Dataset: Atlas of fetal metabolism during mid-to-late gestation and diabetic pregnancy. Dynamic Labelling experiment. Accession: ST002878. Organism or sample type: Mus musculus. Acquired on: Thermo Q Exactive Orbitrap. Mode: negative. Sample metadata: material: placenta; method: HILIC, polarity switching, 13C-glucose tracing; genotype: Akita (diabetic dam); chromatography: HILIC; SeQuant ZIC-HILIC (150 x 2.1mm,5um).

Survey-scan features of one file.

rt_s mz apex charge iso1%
160 121.039 1.9e5 - -
160 220.935 3.6e4 - -
160 280.902 1.7e4 - -
160 233.011 1.1e4 - -
160 253.216 9.1e3 - -
160 221.117 8.1e3 - -
163 203.001 4.5e4 - -
163 227.996 3.4e4 - -
163 320.894 2.8e4 - -
163 258.920 2.2e4 - -
163 226.047 1.3e4 - -
163 426.858 9.7e3 - -
163 219.939 9.4e3 - -
163 235.180 9.0e3 - -
163 227.128 8.0e3 - -
167 277.059 1.8e4 - -
167 136.990 1.4e4 - -
170 151.050 4.2e4 - -
170 208.027 1.5e4 - -
170 211.015 1.4e4 - -
170 136.006 1.4e4 - -
170 163.017 8.6e3 - -
174 90.017 9.4e4 - -
174 252.087 4.3e4 - -
174 179.034 4.0e4 - -
174 222.076 1.5e4 - -
174 96.983 1.5e4 - -
174 195.032 1.4e4 - -
174 154.997 1.4e4 - -
174 118.003 1.4e4 - -
174 188.055 1.3e4 - -
174 205.064 1.1e4 - -
174 138.066 1.0e4 - -
174 108.055 9.5e3 - -
174 242.102 9.5e3 - -
174 218.117 8.6e3 - -
174 161.044 8.5e3 - -
174 302.898 8.5e3 - -
174 210.079 8.0e3 - -
177 189.033 1.2e5 - -
177 155.045 7.4e4 - -
177 180.032 4.7e4 - -
177 132.011 3.4e4 - -
177 262.066 2.4e4 - -
177 180.040 2.3e4 - -
177 111.055 1.7e4 - -
177 82.040 1.7e4 - -
177 163.070 1.6e4 - -
177 143.045 1.6e4 - -
177 124.050 1.5e4 - -
177 286.889 1.5e4 - -
177 225.087 1.5e4 - -
177 122.034 1.5e4 - -
177 131.053 1.1e4 - -
177 227.164 9.9e3 - -
177 352.861 9.2e3 - -
180 88.039 1.1e5 - -
180 246.056 2.8e4 - -
180 246.897 2.8e4 - -
180 166.060 2.3e4 - -
180 144.029 2.0e4 - -
180 218.113 1.8e4 - -
180 218.111 1.7e4 - -
180 196.064 1.4e4 - -
180 215.066 1.3e4 - -
180 386.181 1.2e4 - -
180 97.039 1.2e4 - -
180 248.894 1.1e4 - -
180 174.076 1.1e4 - -
180 116.070 1.0e4 - -
180 115.050 9.9e3 - -
180 198.077 9.4e3 - -
183 160.060 1.5e5 - -
183 146.081 5.8e4 - -
183 133.049 2.2e4 - -
183 256.058 1.6e4 - -
183 235.075 1.3e4 - -
183 208.933 1.2e4 - -
183 171.076 1.2e4 - -
183 322.076 9.5e3 - -
187 130.049 2.0e5 - -
187 190.071 1.3e5 1 8
187 227.066 9.2e4 - -
187 263.043 7.7e4 - -
187 189.003 5.9e4 - -
187 187.998 3.8e4 - -
187 194.096 2.7e4 - -
187 265.040 2.5e4 - -
187 255.088 2.5e4 - -
187 218.091 1.8e4 - -
187 100.039 1.4e4 - -
187 284.088 1.0e4 - -
187 234.097 9.6e3 - -
190 117.018 1.1e5 - -
190 238.086 8.3e4 1 15
190 203.102 5.7e4 - -
190 185.055 3.6e4 - -
190 174.055 2.1e4 - -
190 200.941 1.7e4 - -
190 328.154 1.2e4 - -
193 99.007 2.9e4 - -
193 159.028 2.2e4 - -
193 118.950 1.2e4 - -
193 167.016 1.2e4 - -
193 116.919 1.1e4 - -
196 163.039 6.8e4 - -
196 262.871 3.7e4 - -
196 149.045 3.6e4 - -
196 89.013 2.7e4 - -
196 193.081 1.9e4 - -
200 135.044 9.0e4 - -
200 178.017 8.9e4 - -
200 80.010 6.1e4 - -
200 222.029 4.6e4 - -
200 262.086 3.7e4 - -
200 297.152 3.5e4 - -
200 312.171 3.1e4 - -
200 216.087 2.4e4 - -
200 248.053 2.1e4 - -
200 198.999 1.6e4 - -
203 89.033 1.1e5 - -
203 201.056 9.5e4 - -
203 416.840 5.5e4 - -
203 279.067 3.5e4 - -
203 200.060 3.0e4 - -
206 89.014 1.8e5 - -
206 327.084 4.1e4 - -
206 288.985 2.9e4 - -
206 89.008 2.9e4 - -
206 359.869 2.8e4 - -
206 269.978 2.7e4 - -
206 72.992 2.2e4 - -
206 221.081 2.1e4 - -
209 89.028 1.8e5 - -
209 71.012 1.5e5 - -
209 192.997 9.7e4 - -
209 350.869 7.8e4 - -
209 276.084 5.6e4 - -
209 118.029 3.2e4 - -
209 166.956 2.8e4 - -
213 310.876 1.2e5 - -
213 92.037 1.0e5 - -
213 178.933 7.5e4 - -
213 270.974 7.3e4 - -
213 366.842 7.1e4 - -
213 201.037 6.6e4 - -
213 199.036 5.3e4 - -
213 293.898 3.9e4 - -
213 133.030 3.3e4 - -
213 393.955 3.2e4 - -
213 309.871 3.0e4 - -
213 145.982 2.5e4 - -
216 89.010 1.1e5 - -
216 89.029 9.9e4 - -
216 89.035 9.3e4 - -
216 89.030 8.2e4 - -
216 221.011 7.1e4 - -
216 114.023 6.8e4 - -
216 192.064 6.6e4 - -
216 129.015 6.4e4 - -
216 253.905 5.9e4 - -
216 350.108 4.2e4 - -
216 326.186 3.1e4 - -
216 488.780 2.7e4 - -
216 472.806 2.5e4 - -
216 328.848 2.2e4 - -
216 224.021 2.2e4 - -
216 339.106 2.1e4 - -
219 230.113 5.3e4 - -
219 432.814 4.9e4 - -
219 198.953 4.4e4 - -
219 223.038 4.3e4 - -
219 148.050 3.4e4 - -
219 237.087 2.8e4 - -
219 183.966 2.7e4 - -
222 177.032 1.2e5 - -
222 73.028 1.1e5 - -
222 326.850 1.1e5 - -
222 143.045 6.2e4 - -
222 80.010 4.9e4 - -
222 217.051 4.8e4 - -
222 328.044 4.5e4 - -
222 199.015 3.9e4 - -
222 339.198 3.2e4 - -
222 375.843 3.0e4 - -
222 202.071 2.3e4 - -
225 119.033 1.8e5 - -
225 360.070 7.5e4 - -
225 308.124 6.9e4 - -
225 219.076 3.3e4 - -
225 226.082 3.0e4 - -
225 206.910 2.4e4 - -
225 251.077 2.1e4 - -
225 166.045 2.0e4 - -
225 106.979 1.8e4 - -
225 254.248 1.7e4 - -
225 236.909 1.6e4 - -
225 215.102 1.3e4 - -
229 204.063 1.1e5 - -
229 213.063 3.5e4 - -
